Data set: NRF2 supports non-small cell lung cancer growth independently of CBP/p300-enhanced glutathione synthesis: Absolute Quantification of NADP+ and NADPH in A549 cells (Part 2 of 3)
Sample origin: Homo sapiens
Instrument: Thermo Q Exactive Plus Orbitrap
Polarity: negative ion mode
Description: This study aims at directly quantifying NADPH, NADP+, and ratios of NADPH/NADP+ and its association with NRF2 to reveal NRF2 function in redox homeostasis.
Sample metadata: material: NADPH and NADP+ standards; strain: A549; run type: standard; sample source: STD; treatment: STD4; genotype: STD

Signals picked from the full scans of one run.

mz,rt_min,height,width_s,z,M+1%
205.515,7.57,2.8e4,10,-,-
164.012,7.58,1.4e6,7,-,-
196.053,7.58,1.4e5,13,1,17
272.089,7.58,2.7e4,6,-,-
142.017,7.59,6.2e5,4,-,-
132.982,7.59,4.6e5,1,-,-
285.041,7.59,2.8e5,14,-,-
197.061,7.59,3.7e4,12,-,-
216.979,7.59,3.5e4,1,-,-
74.033,7.59,2.8e4,52,-,-
94.981,7.59,1.1e6,3,-,-
175.043,7.59,9.9e5,6,-,-
99.007,7.59,2.1e5,3,-,-
351.013,7.59,9.7e4,13,-,-
76.970,7.60,3.2e5,2,-,-
172.950,7.60,7.8e4,8,-,-
120.524,7.61,1.1e5,12,-,-
141.012,7.61,3.0e5,8,-,-
216.986,7.61,6.1e4,46,-,-
376.997,7.61,2.9e4,6,-,-
352.016,7.62,3.0e4,3,-,-
60.019,7.62,7.7e4,3,-,-
286.044,7.62,4.5e4,13,-,-
76.970,7.63,2.8e5,1,-,-
205.013,7.63,1.1e5,11,-,-
60.020,7.63,3.6e4,1,-,-
142.017,7.63,7.0e5,3,-,-
120.022,7.63,6.4e5,5,-,-
142.518,7.63,1.3e5,11,-,-
175.504,7.63,2.7e4,10,-,-
165.014,7.64,3.8e4,6,-,-
175.043,7.65,9.7e5,2,-,-
76.970,7.65,3.4e5,3,-,-
141.030,7.65,4.8e4,6,-,-
217.026,7.65,3.7e4,10,-,-
156.944,7.66,9.8e5,2,-,-
132.982,7.66,4.5e5,4,-,-
241.051,7.66,1.2e5,12,-,-
173.962,7.66,3.4e4,2,-,-
143.021,7.67,3.1e5,2,-,-
141.012,7.67,3.0e5,9,-,-
172.952,7.67,7.8e4,3,-,-
172.950,7.67,7.9e4,5,-,-
216.982,7.67,3.7e4,2,-,-
94.981,7.68,1.1e6,4,-,-
132.982,7.68,4.5e5,3,-,-
153.008,7.68,3.0e4,2,-,-
156.944,7.69,1.1e6,3,-,-
143.021,7.70,3.1e5,4,-,-
99.007,7.70,2.1e5,2,-,-
82.954,7.70,3.8e4,29,-,-
61.988,7.71,1.1e6,18,-,-
175.043,7.71,9.8e5,3,-,-
76.970,7.71,3.0e5,2,-,-
116.929,7.71,2.3e5,32,-,-
172.966,7.71,7.2e4,4,-,-
175.043,7.72,1.0e6,2,-,-
232.936,7.72,2.7e4,4,-,-
172.952,7.74,6.8e4,1,-,-
156.944,7.75,1.1e6,5,-,-
132.982,7.75,4.4e5,5,-,-
175.043,7.77,9.7e5,2,-,-
136.992,7.77,7.7e4,74,-,-
73.030,7.77,3.9e5,2,-,-
76.970,7.79,3.2e5,6,-,-
141.012,7.79,3.1e5,9,-,-
172.950,7.79,8.1e4,5,-,-
172.966,7.79,5.7e4,2,-,-
61.988,7.79,1.0e6,7,-,-
94.981,7.80,1.1e6,1,-,-
172.951,7.80,7.7e4,8,-,-
175.043,7.80,9.8e5,2,-,-
216.983,7.81,4.2e4,6,-,-
172.965,7.81,5.7e4,3,-,-
60.020,7.82,4.6e4,1,-,-
156.944,7.83,1.0e6,3,-,-
94.981,7.84,1.1e6,2,-,-
132.982,7.84,4.5e5,4,-,-
76.970,7.84,3.0e5,2,-,-
173.962,7.84,3.3e4,12,-,-
143.021,7.84,3.0e5,4,-,-
141.012,7.85,2.8e5,14,-,-
132.982,7.87,4.4e5,2,-,-
172.952,7.87,7.4e4,4,-,-
172.966,7.87,6.7e4,8,-,-
156.944,7.87,1.0e6,2,-,-
141.024,7.88,2.1e5,2,-,-
175.043,7.89,9.8e5,6,-,-
299.013,7.89,2.6e4,3,-,-
155.947,7.90,1.5e6,2,-,-
94.981,7.90,1.1e6,6,-,-
156.944,7.90,1.0e6,3,-,-
73.030,7.90,4.3e5,5,-,-
76.970,7.90,3.0e5,4,-,-
216.983,7.90,4.0e4,6,-,-
83.025,7.90,2.2e5,112,-,-
217.027,7.92,3.4e4,6,-,-
141.002,7.92,3.4e4,6,-,-
143.021,7.93,3.1e5,5,-,-
99.007,7.96,2.1e5,3,-,-
154.941,7.96,1.2e5,8,-,-
94.981,7.97,1.1e6,13,-,-
156.944,7.97,1.1e6,3,-,-
250.361,7.97,3.2e4,6,-,-
175.043,7.97,9.7e5,5,-,-
172.951,7.97,7.5e4,7,-,-
172.966,7.97,7.3e4,14,-,-
76.970,7.98,3.0e5,2,-,-
156.944,8.00,1.0e6,3,-,-
365.556,8.01,6.6e4,9,-,-
73.030,8.02,3.9e5,3,-,-
76.970,8.02,3.3e5,5,-,-
61.988,8.03,1.0e6,7,-,-
73.030,8.04,4.0e5,2,-,-
156.944,8.05,1.0e6,1,-,-
175.043,8.05,9.5e5,3,-,-
141.032,8.06,3.2e4,12,-,-
154.956,8.06,8.6e4,5,-,-
216.979,8.06,2.6e4,4,-,-
173.962,8.07,2.9e4,2,-,-
143.021,8.09,3.1e5,7,-,-
141.012,8.09,2.7e5,6,-,-
156.944,8.09,1.0e6,2,-,-
61.988,8.09,9.7e5,2,-,-
141.035,8.09,3.4e4,3,-,-
216.973,8.09,3.0e4,1,-,-
172.951,8.10,7.8e4,10,-,-
132.982,8.11,4.4e5,4,-,-
73.030,8.13,3.8e5,2,-,-
216.983,8.13,4.1e4,9,-,-
76.970,8.14,3.2e5,4,-,-
614.986,8.14,4.9e4,14,-,-
142.020,8.15,1.5e6,1,-,-
173.962,8.15,3.1e4,3,-,-
175.043,8.15,9.5e5,6,-,-
217.030,8.15,2.8e4,8,-,-
76.970,8.16,2.9e5,2,-,-
172.951,8.16,8.4e4,26,-,-
132.982,8.17,4.3e5,2,-,-
73.030,8.18,3.8e5,2,-,-
142.020,8.19,1.5e6,2,-,-
99.007,8.19,2.2e5,2,-,-
60.020,8.19,3.9e4,2,-,-
172.952,8.19,7.9e4,6,-,-
175.043,8.22,9.7e5,2,-,-
216.973,8.23,2.8e4,25,-,-
117.020,8.24,6.9e4,275,-,-
156.944,8.24,1.1e6,5,-,-
216.982,8.24,3.3e4,2,-,-
299.013,8.24,3.0e4,5,-,-
76.970,8.25,3.2e5,6,-,-
68.996,8.25,1.2e5,24,-,-
132.982,8.26,4.7e5,6,-,-
61.988,8.27,1.0e6,12,-,-
175.043,8.27,1.0e6,5,-,-
172.966,8.27,7.2e4,12,-,-
217.023,8.27,4.5e4,24,-,-
216.979,8.27,3.0e4,2,-,-
136.992,8.27,7.2e4,45,-,-
76.970,8.28,2.8e5,1,-,-
172.952,8.30,7.4e4,5,-,-
155.952,8.31,3.0e4,12,-,-
99.007,8.33,1.7e5,2,-,-
73.030,8.34,3.8e5,2,-,-
216.980,8.34,3.3e4,4,-,-
76.970,8.34,3.2e5,5,-,-
172.966,8.35,6.6e4,7,-,-
94.981,8.36,1.1e6,12,-,-
175.043,8.36,1.0e6,3,-,-
132.982,8.36,4.5e5,5,-,-
73.030,8.36,4.2e5,12,-,-
141.012,8.36,2.9e5,12,-,-
154.941,8.36,1.2e5,7,-,-
217.027,8.37,3.2e4,4,-,-
196.903,8.37,2.9e4,11,-,-
216.982,8.39,3.8e4,11,-,-
89.025,8.39,1.7e5,64,-,-
116.929,8.40,2.2e5,21,-,-
156.944,8.40,1.2e6,3,-,-
143.021,8.40,2.9e5,4,-,-
154.941,8.40,1.4e5,13,-,-
141.030,8.40,2.9e4,3,-,-
76.970,8.41,2.9e5,3,-,-
414.985,8.42,5.0e4,27,-,-
94.981,8.44,1.1e6,7,-,-
132.982,8.44,4.6e5,4,-,-
99.007,8.44,2.2e5,5,-,-
172.951,8.44,7.4e4,12,-,-
61.988,8.45,1.1e6,18,-,-
175.043,8.45,1.0e6,3,-,-
73.030,8.45,4.1e5,5,-,-
76.970,8.45,3.1e5,3,-,-
172.966,8.45,7.6e4,5,-,-
173.962,8.45,3.2e4,6,-,-
172.968,8.45,3.0e4,2,-,-
299.013,8.45,3.8e4,3,-,-
143.021,8.47,3.0e5,5,-,-
175.043,8.48,9.5e5,1,-,-
216.986,8.48,6.4e4,48,-,-
73.030,8.49,3.9e5,1,-,-
